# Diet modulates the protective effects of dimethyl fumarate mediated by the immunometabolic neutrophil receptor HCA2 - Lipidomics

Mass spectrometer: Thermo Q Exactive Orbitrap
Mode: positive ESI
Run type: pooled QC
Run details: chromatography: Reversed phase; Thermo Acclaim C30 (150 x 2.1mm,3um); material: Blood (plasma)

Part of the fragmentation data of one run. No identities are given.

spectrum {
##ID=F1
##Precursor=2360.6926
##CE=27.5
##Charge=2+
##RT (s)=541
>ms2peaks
mass=597.490 | relInt=298
mass=621.491 | relInt=999
mass=622.494 | relInt=398
mass=647.505 | relInt=460
mass=721.481 | relInt=316
mass=745.484 | relInt=653
mass=746.485 | relInt=338
mass=771.499 | relInt=340
mass=780.552 | relInt=535
mass=782.572 | relInt=456
mass=804.557 | relInt=938
mass=805.555 | relInt=593
mass=830.570 | relInt=490
mass=831.572 | relInt=309
}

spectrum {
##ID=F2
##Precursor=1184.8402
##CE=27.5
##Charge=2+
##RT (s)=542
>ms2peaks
mass=184.074 | relInt=440
mass=597.491 | relInt=579
mass=598.490 | relInt=351
mass=621.490 | relInt=999
mass=622.491 | relInt=676
mass=623.497 | relInt=263
mass=721.486 | relInt=333
mass=722.485 | relInt=369
mass=745.486 | relInt=353
mass=746.482 | relInt=456
mass=780.556 | relInt=362
mass=804.557 | relInt=335
mass=805.557 | relInt=439
mass=1527.810 | relInt=237
}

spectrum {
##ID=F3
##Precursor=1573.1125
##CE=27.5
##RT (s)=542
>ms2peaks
mass=125.000 | relInt=60
mass=146.982 | relInt=89
mass=184.074 | relInt=999
mass=185.078 | relInt=49
mass=297.313 | relInt=37
mass=350.978 | relInt=43
mass=392.270 | relInt=39
mass=507.980 | relInt=57
mass=568.012 | relInt=49
mass=647.504 | relInt=188
mass=648.507 | relInt=224
mass=752.218 | relInt=54
mass=772.491 | relInt=77
mass=796.211 | relInt=51
}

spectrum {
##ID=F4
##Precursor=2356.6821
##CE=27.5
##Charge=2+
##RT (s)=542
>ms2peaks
mass=597.485 | relInt=316
mass=621.487 | relInt=999
mass=622.493 | relInt=541
mass=647.504 | relInt=343
mass=721.480 | relInt=336
mass=745.479 | relInt=892
mass=746.487 | relInt=210
mass=771.497 | relInt=235
mass=780.554 | relInt=459
mass=804.555 | relInt=933
mass=805.561 | relInt=370
mass=830.579 | relInt=218
mass=831.583 | relInt=250
mass=2842.300 | relInt=264
}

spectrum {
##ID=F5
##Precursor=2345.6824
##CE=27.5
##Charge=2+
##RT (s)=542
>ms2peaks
mass=597.485 | relInt=497
mass=598.494 | relInt=163
mass=621.488 | relInt=881
mass=622.492 | relInt=445
mass=647.505 | relInt=222
mass=721.482 | relInt=415
mass=745.483 | relInt=676
mass=746.487 | relInt=347
mass=771.502 | relInt=168
mass=780.554 | relInt=789
mass=781.559 | relInt=322
mass=804.552 | relInt=999
mass=805.559 | relInt=507
mass=830.570 | relInt=222
}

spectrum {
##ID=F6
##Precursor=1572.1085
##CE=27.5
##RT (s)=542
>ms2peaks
mass=136.360 | relInt=30
mass=142.290 | relInt=36
mass=146.982 | relInt=110
mass=184.074 | relInt=999
mass=185.077 | relInt=51
mass=208.269 | relInt=40
mass=425.282 | relInt=43
mass=436.247 | relInt=44
mass=647.504 | relInt=338
mass=761.988 | relInt=54
mass=771.498 | relInt=84
mass=830.586 | relInt=64
mass=894.902 | relInt=53
mass=1071.987 | relInt=60
}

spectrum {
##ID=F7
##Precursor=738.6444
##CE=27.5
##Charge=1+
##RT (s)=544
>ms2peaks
mass=86.097 | relInt=32
mass=184.074 | relInt=999
}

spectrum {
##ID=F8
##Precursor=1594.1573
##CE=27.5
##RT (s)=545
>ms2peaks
mass=125.000 | relInt=30
mass=184.074 | relInt=999
mass=185.078 | relInt=149
mass=186.078 | relInt=40
mass=197.622 | relInt=28
mass=198.090 | relInt=29
mass=278.732 | relInt=22
mass=316.964 | relInt=24
mass=502.331 | relInt=36
mass=518.040 | relInt=30
mass=526.331 | relInt=49
mass=757.527 | relInt=33
mass=1075.345 | relInt=34
mass=1315.878 | relInt=31
}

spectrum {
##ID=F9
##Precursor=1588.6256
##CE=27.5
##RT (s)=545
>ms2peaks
mass=146.982 | relInt=547
mass=184.074 | relInt=533
mass=339.290 | relInt=61
mass=575.504 | relInt=224
mass=597.487 | relInt=665
mass=598.493 | relInt=72
mass=625.523 | relInt=104
mass=647.503 | relInt=999
mass=648.508 | relInt=132
mass=721.476 | relInt=356
mass=771.500 | relInt=277
mass=772.493 | relInt=59
mass=780.554 | relInt=328
mass=830.566 | relInt=233
}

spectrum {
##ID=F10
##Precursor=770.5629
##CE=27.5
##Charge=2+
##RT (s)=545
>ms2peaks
mass=125.001 | relInt=28
mass=184.074 | relInt=999
}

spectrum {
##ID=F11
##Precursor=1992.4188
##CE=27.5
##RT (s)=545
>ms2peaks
mass=184.073 | relInt=533
mass=192.863 | relInt=459
mass=208.929 | relInt=558
mass=235.832 | relInt=577
mass=513.283 | relInt=777
mass=647.506 | relInt=957
mass=1501.952 | relInt=999
}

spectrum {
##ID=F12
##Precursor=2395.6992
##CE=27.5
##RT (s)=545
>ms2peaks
mass=169.330 | relInt=538
mass=189.570 | relInt=605
mass=197.289 | relInt=708
mass=375.232 | relInt=703
mass=432.100 | relInt=670
mass=610.609 | relInt=809
mass=686.851 | relInt=770
mass=780.927 | relInt=863
mass=909.173 | relInt=999
}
